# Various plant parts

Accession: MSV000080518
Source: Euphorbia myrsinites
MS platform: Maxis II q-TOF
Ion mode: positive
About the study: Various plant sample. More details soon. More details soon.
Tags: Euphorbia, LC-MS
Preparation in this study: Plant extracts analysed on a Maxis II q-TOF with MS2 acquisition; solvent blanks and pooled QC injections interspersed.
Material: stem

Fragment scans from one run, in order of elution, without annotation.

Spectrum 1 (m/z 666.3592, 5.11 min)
strong (>30%): 245.156 175.113
medium (5-30%): 530.281 529.279 469.259 441.227 399.215 381.208 353.171 311.164 293.155 283.170 265.160 246.161 176.116 173.097 88.075
weak (<5%): 470.259 312.169 295.171 294.159 251.144

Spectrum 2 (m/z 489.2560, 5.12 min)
strong (>30%): 295.170 267.176
medium (5-30%): 429.226 369.201 355.191 339.199 313.181 296.172 285.184 277.160 268.180 265.181 265.158 253.184 253.158 249.168 237.164 225.128 211.114 195.118 177.130 133.101

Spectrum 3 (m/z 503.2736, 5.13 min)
strong (>30%): 295.170 267.176
medium (5-30%): 443.244 383.222 373.203 355.190 327.198 314.186 313.181 297.183 296.176 277.159 268.180 265.162 253.159 253.124 237.166 225.165 225.128 211.113 177.129 133.103

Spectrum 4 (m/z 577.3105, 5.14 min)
strong (>30%): 295.171 267.176 253.160
medium (5-30%): 443.243 383.222 355.191 313.180 296.174 285.187 277.160 268.181 265.160 253.123 249.165 237.166 225.164 225.129 223.149 211.114 209.133 195.118 133.102

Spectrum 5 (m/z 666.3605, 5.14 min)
strong (>30%): 245.156 175.113
medium (5-30%): 530.283 529.278 469.258 441.227 399.216 381.207 353.175 311.166 294.158 293.154 283.169 265.160 263.145 246.158 176.117 173.098 88.076
weak (<5%): 470.262 382.207 312.168

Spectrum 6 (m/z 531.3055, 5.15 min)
strong (>30%): 297.187 295.170 279.175 269.191 267.176 265.160 251.180 245.155
medium (5-30%): 531.299 383.224 315.197 313.180 296.172 293.158 263.144 253.160 237.165 209.136 195.120 177.129 175.113 133.103

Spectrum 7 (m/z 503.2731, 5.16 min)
strong (>30%): 295.171 267.176
medium (5-30%): 443.243 383.221 356.197 355.191 327.199 313.180 297.184 296.174 277.160 268.179 265.161 253.160 253.124 237.165 225.165 225.128 209.134 195.118 177.129 133.102

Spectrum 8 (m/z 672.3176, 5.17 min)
strong (>30%): 612.284 611.282 551.262
medium (5-30%): 613.290 552.265 491.243 293.152
weak (<5%): 553.269 523.234 492.236 353.177 311.160 265.161 263.145 251.140 247.155 235.147 175.113 173.097

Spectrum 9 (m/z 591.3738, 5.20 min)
strong (>30%): 311.165 295.170 293.155 265.160 263.144 251.145 245.155 175.113
medium (5-30%): 381.206 353.175 294.159 283.171 281.153 275.145 267.176 264.148 253.160 247.150 237.167 235.150 223.149 173.099

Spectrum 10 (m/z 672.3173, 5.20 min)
strong (>30%): 612.286 611.282 551.261
medium (5-30%): 613.292 552.267 491.242 293.154 175.113
weak (<5%): 553.274 523.230 492.250 265.161 263.144 247.150

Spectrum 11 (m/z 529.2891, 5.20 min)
strong (>30%): 313.180 295.170 293.153 267.177 265.162 253.159 245.155 237.166 175.114
medium (5-30%): 471.273 399.217 383.219 381.206 311.165 283.170 263.146 251.144 225.162 177.128 176.116 173.098 133.101

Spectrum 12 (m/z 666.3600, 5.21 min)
strong (>30%): 293.156 245.156 175.114
medium (5-30%): 530.283 529.280 470.261 469.259 441.227 399.217 382.211 381.207 353.176 312.169 311.166 294.159 283.171 265.160 263.144 251.145 246.159 176.117 173.098

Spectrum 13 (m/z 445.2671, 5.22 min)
strong (>30%): 269.192
medium (5-30%): 385.238 357.243 298.191 297.186 279.177 270.195 251.181 209.135 189.129 173.134 135.118 107.049
weak (<5%): 358.247 315.197 295.170 280.179 252.185 241.198 237.128 175.114 107.086

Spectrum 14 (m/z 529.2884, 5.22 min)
strong (>30%): 295.170 293.154 267.177 265.160 253.158 245.154 175.114
medium (5-30%): 469.258 383.220 381.208 353.213 313.180 311.165 283.169 277.162 263.145 251.145 237.165 195.117 177.130 173.099 133.102

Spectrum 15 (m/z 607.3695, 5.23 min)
strong (>30%): 505.279 297.187 279.177 235.148 124.039
medium (5-30%): 575.322 445.253 399.217 385.237 339.196 315.193 311.166 293.156 269.192 265.160 251.180 241.126 237.128 209.134 195.109 133.101 107.050

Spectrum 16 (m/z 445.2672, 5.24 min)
strong (>30%): 269.192
medium (5-30%): 385.239 357.243 298.191 297.187 279.176 270.195 252.184 251.182 209.134 189.129 135.118
weak (<5%): 427.247 358.247 315.197 280.178 241.197 237.130 195.118 175.114 173.134 107.050

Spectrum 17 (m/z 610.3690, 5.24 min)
strong (>30%): 505.278 297.186 279.175 235.149 124.040
medium (5-30%): 575.320 506.286 445.259 399.218 385.236 357.211 339.196 315.196 298.191 280.179 269.191 265.158 253.159 251.182 237.128 195.118 185.099

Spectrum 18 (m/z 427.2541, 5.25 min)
strong (>30%): 427.250 295.170 279.176 251.181
medium (5-30%): 369.206 339.196 297.185 285.184 280.180 269.191 267.177 265.161 253.166 252.186 249.165 237.167 237.130 223.152 209.134 195.117 173.135 133.102

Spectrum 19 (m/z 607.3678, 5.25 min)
strong (>30%): 505.280 297.187 279.175 235.148 124.040
medium (5-30%): 575.318 445.257 427.250 399.217 357.208 339.199 315.197 311.168 293.158 269.190 265.159 253.161 251.182 241.126 237.128 195.119 173.094

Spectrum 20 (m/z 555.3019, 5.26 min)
strong (>30%): 467.240
medium (5-30%): 495.280 468.242 407.224 269.190 135.116 133.104
weak (<5%): 553.494 496.262 469.246 407.267 393.139 379.186 321.197 319.166 308.181 306.167 197.140 193.089 147.110 89.061 81.071

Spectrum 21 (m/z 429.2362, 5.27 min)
strong (>30%): 427.249 295.170 279.178 267.175 253.162 251.180 133.102
medium (5-30%): 355.194 297.184 296.174 280.177 277.161 269.192 265.163 237.166 237.127 225.164 225.132 223.151 209.134 195.118 173.134

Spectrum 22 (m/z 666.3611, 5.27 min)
strong (>30%): 293.156 245.156 175.114
medium (5-30%): 530.283 529.280 470.263 469.260 441.229 399.218 382.211 381.208 353.212 353.176 312.169 311.167 294.159 283.171 265.161 263.145 246.160 176.117 173.098

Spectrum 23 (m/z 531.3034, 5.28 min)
strong (>30%): 297.186 295.172 293.155 269.192 267.175 265.160 175.114
medium (5-30%): 383.223 381.206 315.197 313.181 311.167 296.176 279.174 263.145 253.162 251.181 245.155 237.165 195.118 177.128 133.102

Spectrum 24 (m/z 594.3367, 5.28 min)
strong (>30%): 295.171 265.159 263.144
medium (5-30%): 383.225 381.209 369.208 355.191 313.181 311.165 296.173 294.158 293.157 283.171 267.176 264.149 253.160 247.149 237.166 235.151 223.150 201.091 124.040

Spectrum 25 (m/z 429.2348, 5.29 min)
strong (>30%): 427.250 296.177 295.170 279.177 267.174 265.158 253.162 251.179 237.166 133.103
medium (5-30%): 355.190 313.182 297.186 285.184 277.160 249.167 225.163 225.129 224.157 223.151 209.133 195.119

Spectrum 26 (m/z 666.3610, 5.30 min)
strong (>30%): 293.156 245.156 175.114
medium (5-30%): 530.283 529.280 470.262 469.260 441.228 399.218 382.211 381.207 353.211 353.175 311.166 294.158 283.171 265.161 263.144 251.145 246.159 176.117 173.098

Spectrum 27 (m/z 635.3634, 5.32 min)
strong (>30%): 311.163 293.148 263.144 253.124 225.130 175.113 88.075
medium (5-30%): 517.258 295.174 283.170 271.131 267.174 265.159 259.173 254.124 223.119 195.117 183.114 173.099 133.102 124.040 102.094

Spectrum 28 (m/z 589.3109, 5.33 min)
strong (>30%): 381.207 311.165 293.154 265.161 263.145 245.155 175.112
medium (5-30%): 529.280 469.258 353.207 353.173 294.156 283.171 281.155 275.145 253.159 251.145 247.149 235.147 223.148 223.111 173.097

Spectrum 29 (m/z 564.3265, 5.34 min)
strong (>30%): 487.267 311.164 293.155 283.171 265.161 263.143
medium (5-30%): 488.269 399.214 329.175 312.166 294.159 284.174 281.156 279.175 253.161 251.144 241.160 239.147 223.149 223.113 221.132 181.101

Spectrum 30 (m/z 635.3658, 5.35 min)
strong (>30%): 253.122 88.074
medium (5-30%): 543.294 483.286 329.177 311.162 295.172 293.153 283.176 281.160 265.157 263.141 259.172 245.160 233.135 225.126 223.151 223.112 177.123 175.115 173.093 133.064
